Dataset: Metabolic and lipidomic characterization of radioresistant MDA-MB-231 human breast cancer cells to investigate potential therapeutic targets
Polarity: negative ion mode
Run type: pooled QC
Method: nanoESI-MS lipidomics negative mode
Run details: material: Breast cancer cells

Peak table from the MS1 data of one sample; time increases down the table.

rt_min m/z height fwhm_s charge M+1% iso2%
1.54 883.6 3.2e3 4 - - -
1.54 818.5 5.0e3 8 - - -
1.54 560.4 4.1e3 2 - - -
1.54 612.7 3.8e3 2 - - -
1.54 508.4 3.5e3 2 - - -
1.54 776.5 3.1e3 7 1 75 -
1.54 1062.8 3.0e3 13 - - -
1.54 792.4 2.9e3 3 - - -
1.54 641.7 2.9e3 2 - - -
1.54 597.1 4.8e3 3 - - -
1.54 550.2 4.7e3 15 - - -
1.54 632.1 3.9e3 6 - - -
1.54 533.1 3.5e3 12 - - -
1.54 833.6 3.5e3 5 - - -
1.54 509.8 2.9e3 5 - - -
1.54 1069.3 3.3e3 3 - - -
1.54 1062.7 3.0e3 4 - - -
1.55 760.8 5.7e3 1 - - -
1.55 611.9 5.1e3 1 - - -
1.55 888.6 4.2e3 7 - - -
1.55 844.5 3.0e3 4 - - -
1.55 831.1 2.9e3 5 - - -
1.55 764.5 2.8e3 3 - - -
1.55 835.6 5.0e3 5 - - -
1.55 749.6 3.8e3 12 - - -
1.55 630.7 3.7e3 15 - - -
1.55 539.1 6.3e3 7 - - -
1.55 616.3 5.9e3 2 - - -
1.55 576.1 4.0e3 2 - - -
1.55 626.1 3.5e3 10 - - -
1.55 832.1 3.1e3 4 - - -
1.55 1041.9 2.7e3 3 - - -
1.55 569.1 3.1e3 3 - - -
1.56 886.8 5.9e3 3 - - -
1.56 612.1 5.4e3 8 - - -
1.56 718.3 4.1e3 2 - - -
1.56 540.1 3.9e3 9 - - -
1.56 774.9 3.3e3 2 - - -
1.56 766.7 3.0e3 1 - - -
1.56 1040.2 3.0e3 3 - - -
